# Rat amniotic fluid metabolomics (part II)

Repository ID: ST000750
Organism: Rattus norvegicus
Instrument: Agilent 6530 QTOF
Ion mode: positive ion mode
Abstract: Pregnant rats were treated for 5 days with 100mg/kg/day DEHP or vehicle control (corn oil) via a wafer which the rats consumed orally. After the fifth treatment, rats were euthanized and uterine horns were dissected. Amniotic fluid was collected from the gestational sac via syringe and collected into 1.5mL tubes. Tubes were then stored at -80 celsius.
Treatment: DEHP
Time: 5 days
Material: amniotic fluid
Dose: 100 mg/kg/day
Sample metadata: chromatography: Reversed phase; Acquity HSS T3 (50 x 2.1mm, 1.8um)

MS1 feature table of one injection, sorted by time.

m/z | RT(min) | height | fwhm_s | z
142.033 | 24.56 | 1.9e3 | 17 | -
812.555 | 24.57 | 2.1e3 | 7 | 1
786.584 | 24.58 | 2.0e3 | 11 | -
704.629 | 24.58 | 1.9e3 | 10 | 1
691.601 | 24.58 | 1.9e3 | 5 | -
128.955 | 24.58 | 1.9e3 | 4 | -
876.798 | 24.58 | 1.8e3 | 2 | -
229.944 | 24.59 | 2.4e3 | 24 | -
821.576 | 24.59 | 2.3e3 | 5 | -
811.556 | 24.59 | 2.1e3 | 6 | -
422.246 | 24.59 | 1.9e3 | 4 | 2
851.708 | 24.60 | 3.4e3 | 21 | -
768.555 | 24.60 | 3.3e3 | 6 | 1
805.545 | 24.60 | 3.0e3 | 6 | -
721.583 | 24.60 | 1.8e3 | 11 | -
467.200 | 24.60 | 1.8e3 | 6 | -
751.081 | 24.60 | 1.8e3 | 3 | -
414.782 | 24.60 | 1.8e3 | 5 | -
252.129 | 24.60 | 1.7e3 | 16 | -
718.576 | 24.61 | 3.8e3 | 6 | -
427.256 | 24.61 | 3.0e3 | 6 | 2
424.272 | 24.61 | 2.7e3 | 4 | 2
747.042 | 24.61 | 2.1e3 | 3 | -
750.565 | 24.61 | 1.8e3 | 4 | -
136.062 | 24.61 | 1.7e3 | 12 | -
858.569 | 24.61 | 1.7e3 | 8 | -
740.556 | 24.61 | 8.4e3 | 6 | 1
766.571 | 24.61 | 7.6e3 | 5 | 1
402.762 | 24.61 | 4.9e3 | 3 | 2
360.324 | 24.61 | 4.8e3 | 16 | 1
752.595 | 24.61 | 4.3e3 | 4 | -
855.738 | 24.61 | 3.8e3 | 19 | -
412.269 | 24.61 | 3.7e3 | 10 | 2
974.728 | 24.61 | 3.0e3 | 20 | -
709.553 | 24.61 | 2.6e3 | 18 | 1
762.482 | 24.61 | 2.5e3 | 3 | -
117.956 | 24.61 | 2.4e3 | 4 | -
378.763 | 24.61 | 2.1e3 | 3 | -
931.764 | 24.61 | 2.1e3 | 5 | -
497.380 | 24.61 | 2.0e3 | 3 | -
799.673 | 24.61 | 1.9e3 | 13 | -
343.193 | 24.61 | 1.7e3 | 18 | -
783.566 | 24.61 | 1.6e3 | 6 | -
816.558 | 24.62 | 2.0e3 | 4 | -
931.775 | 24.62 | 1.9e3 | 25 | -
953.757 | 24.62 | 1.8e3 | 37 | 1
378.767 | 24.62 | 1.8e3 | 5 | -
351.248 | 24.62 | 1.8e3 | 7 | -
465.173 | 24.62 | 1.8e3 | 10 | -
671.573 | 24.62 | 1.6e3 | 8 | 1
477.394 | 24.63 | 3.4e3 | 5 | -
255.943 | 24.63 | 2.3e3 | 23 | -
211.934 | 24.63 | 2.1e3 | 48 | -
834.591 | 24.63 | 1.8e3 | 9 | 1
690.616 | 24.64 | 2.9e3 | 8 | -
774.542 | 24.65 | 8.0e3 | 5 | 1
796.556 | 24.65 | 5.3e3 | 3 | -
406.749 | 24.65 | 3.8e3 | 6 | 2
797.570 | 24.65 | 2.8e3 | 5 | -
856.576 | 24.65 | 2.6e3 | 10 | -
782.552 | 24.66 | 2.3e3 | 5 | 1
829.617 | 24.66 | 5.7e3 | 5 | -
792.585 | 24.66 | 3.9e3 | 12 | 1
591.263 | 24.66 | 3.3e3 | 5 | 1
423.290 | 24.66 | 2.4e3 | 3 | 2
407.248 | 24.66 | 2.2e3 | 8 | -
826.512 | 24.67 | 3.0e3 | 6 | -
762.529 | 24.67 | 2.7e3 | 4 | 2
838.510 | 24.67 | 2.4e3 | 3 | -
772.541 | 24.67 | 2.2e3 | 4 | -
128.977 | 24.67 | 2.1e3 | 8 | -
416.268 | 24.67 | 1.7e3 | 9 | -
764.555 | 24.67 | 1.6e3 | 4 | 1
818.534 | 24.68 | 6.0e3 | 4 | 1
816.525 | 24.68 | 5.3e3 | 4 | -
836.501 | 24.68 | 4.3e3 | 4 | 1
451.741 | 24.68 | 3.6e3 | 6 | 2
438.742 | 24.68 | 2.6e3 | 5 | 2
764.562 | 24.68 | 2.0e3 | 5 | 1
170.989 | 24.68 | 1.9e3 | 7 | -
395.749 | 24.69 | 5.8e3 | 6 | 2
354.196 | 24.69 | 2.3e3 | 8 | -
168.014 | 24.69 | 2.1e3 | 4 | -
886.511 | 24.69 | 1.9e3 | 5 | -
127.980 | 24.70 | 6.4e3 | 15 | -
615.141 | 24.70 | 2.8e3 | 4 | -
910.488 | 24.70 | 2.4e3 | 6 | 1
794.571 | 24.70 | 2.0e3 | 14 | 1
610.185 | 24.71 | 2.3e3 | 4 | -
497.361 | 24.71 | 5.4e3 | 4 | 1
167.064 | 24.71 | 5.1e3 | 21 | -
853.725 | 24.71 | 2.0e3 | 8 | -
117.957 | 24.71 | 2.0e3 | 3 | -
611.185 | 24.71 | 1.7e3 | 4 | 1
205.988 | 24.72 | 2.0e3 | 31 | -
100.962 | 24.73 | 2.4e3 | 30 | -
561.444 | 24.73 | 1.9e3 | 10 | -
412.271 | 24.74 | 2.6e3 | 6 | -
415.770 | 24.74 | 2.5e3 | 13 | -
394.750 | 24.75 | 8.4e3 | 4 | 2
750.544 | 24.75 | 7.2e3 | 5 | 1
295.193 | 24.75 | 2.1e3 | 11 | -
133.972 | 24.75 | 1.7e3 | 12 | -
768.587 | 24.76 | 6.6e3 | 6 | 1
304.946 | 24.76 | 2.3e3 | 5 | -
773.539 | 24.76 | 2.2e3 | 13 | -
403.771 | 24.76 | 7.1e3 | 4 | 2
814.560 | 24.76 | 4.7e3 | 7 | 1
856.746 | 24.76 | 2.0e3 | 7 | 1
379.250 | 24.76 | 2.0e3 | 3 | -
398.287 | 24.76 | 1.8e3 | 4 | -
718.545 | 24.78 | 2.8e3 | 4 | 1
453.370 | 24.78 | 2.3e3 | 3 | -
378.749 | 24.79 | 3.0e3 | 3 | -
740.532 | 24.79 | 2.0e3 | 4 | -
767.572 | 24.80 | 2.8e3 | 5 | -
100.961 | 24.80 | 2.0e3 | 8 | -
102.965 | 24.80 | 1.8e3 | 24 | -
611.463 | 24.80 | 1.6e3 | 8 | -
844.538 | 24.81 | 8.5e3 | 5 | 1
864.515 | 24.81 | 3.1e3 | 6 | 1
847.543 | 24.81 | 1.7e3 | 5 | -
339.184 | 24.81 | 6.2e3 | 6 | 1
464.748 | 24.81 | 5.5e3 | 6 | 2
788.546 | 24.81 | 4.4e3 | 4 | 2
408.757 | 24.81 | 4.3e3 | 5 | 2
401.769 | 24.81 | 3.0e3 | 4 | 2
459.735 | 24.81 | 2.8e3 | 6 | 2
854.492 | 24.81 | 2.5e3 | 5 | -
912.523 | 24.81 | 2.2e3 | 6 | -
409.757 | 24.81 | 2.0e3 | 6 | -
525.391 | 24.81 | 2.0e3 | 5 | 1
744.593 | 24.81 | 1.7e3 | 9 | 1
818.566 | 24.81 | 1.7e3 | 5 | -
451.749 | 24.82 | 4.9e3 | 6 | 2
852.534 | 24.82 | 4.7e3 | 5 | -
401.766 | 24.82 | 3.4e3 | 6 | 2
936.500 | 24.82 | 3.0e3 | 7 | 1
591.265 | 24.82 | 2.8e3 | 5 | 1
391.777 | 24.82 | 2.4e3 | 7 | 2
798.544 | 24.82 | 2.2e3 | 6 | 1
836.512 | 24.82 | 2.1e3 | 5 | -
853.513 | 24.82 | 2.0e3 | 5 | -
856.532 | 24.82 | 1.6e3 | 3 | -
862.513 | 24.83 | 5.5e3 | 5 | 1
813.555 | 24.83 | 2.8e3 | 7 | 2
407.759 | 24.83 | 1.8e3 | 11 | 2
833.588 | 24.84 | 4.7e3 | 5 | -
766.574 | 24.84 | 4.6e3 | 9 | -
158.999 | 24.85 | 2.1e3 | 6 | -
386.288 | 24.86 | 6.2e3 | 5 | -
185.108 | 24.86 | 5.6e3 | 3 | -
734.601 | 24.86 | 3.3e3 | 5 | -
757.573 | 24.86 | 3.0e3 | 5 | 1
202.997 | 24.86 | 1.8e3 | 12 | -
569.380 | 24.87 | 6.7e3 | 4 | 1
733.620 | 24.87 | 5.9e3 | 5 | -
146.958 | 24.87 | 3.1e3 | 68 | -
386.780 | 24.88 | 4.1e3 | 5 | -
415.760 | 24.88 | 3.3e3 | 5 | -
661.482 | 24.88 | 2.0e3 | 9 | -
805.607 | 24.88 | 1.9e3 | 4 | -
792.558 | 24.89 | 2.8e3 | 4 | 1
794.602 | 24.90 | 6.4e3 | 6 | 1
416.779 | 24.90 | 6.3e3 | 7 | 2
587.465 | 24.90 | 3.1e3 | 8 | 1
436.304 | 24.90 | 2.4e3 | 2 | -
436.780 | 24.91 | 8.3e3 | 4 | 2
395.238 | 24.91 | 2.6e3 | 6 | -
185.111 | 24.91 | 5.1e3 | 4 | -
637.480 | 24.91 | 3.5e3 | 11 | 1
836.592 | 24.91 | 1.9e3 | 3 | -
437.778 | 24.91 | 1.8e3 | 4 | -
295.190 | 24.92 | 2.3e3 | 11 | -
899.710 | 24.92 | 2.0e3 | 9 | -
272.947 | 24.93 | 3.5e3 | 20 | -
974.726 | 24.93 | 3.4e3 | 10 | 1
883.758 | 24.93 | 3.1e3 | 8 | 1
161.972 | 24.93 | 2.8e3 | 49 | -
924.705 | 24.93 | 2.0e3 | 8 | -
182.969 | 24.94 | 4.1e3 | 13 | -
391.757 | 24.94 | 3.6e3 | 4 | -
744.560 | 24.94 | 2.7e3 | 6 | -
290.933 | 24.94 | 2.1e3 | 31 | -
144.977 | 24.95 | 4.7e3 | 24 | -
766.544 | 24.95 | 1.9e3 | 4 | -
136.063 | 24.95 | 1.8e3 | 42 | -
318.942 | 24.95 | 1.8e3 | 11 | -
392.268 | 24.95 | 1.8e3 | 6 | -
792.574 | 24.96 | 2.6e3 | 7 | 1
305.016 | 24.96 | 2.5e3 | 17 | -
770.574 | 24.96 | 2.3e3 | 10 | -
229.944 | 24.96 | 2.0e3 | 5 | -
97.974 | 24.96 | 1.6e3 | 6 | -
787.600 | 24.97 | 6.6e3 | 4 | -
504.346 | 24.97 | 2.0e3 | 5 | -
861.659 | 24.97 | 1.8e3 | 3 | -
790.538 | 24.98 | 6.1e3 | 4 | 1
923.012 | 24.98 | 2.1e3 | 77 | -
809.057 | 24.99 | 2.7e3 | 3 | -
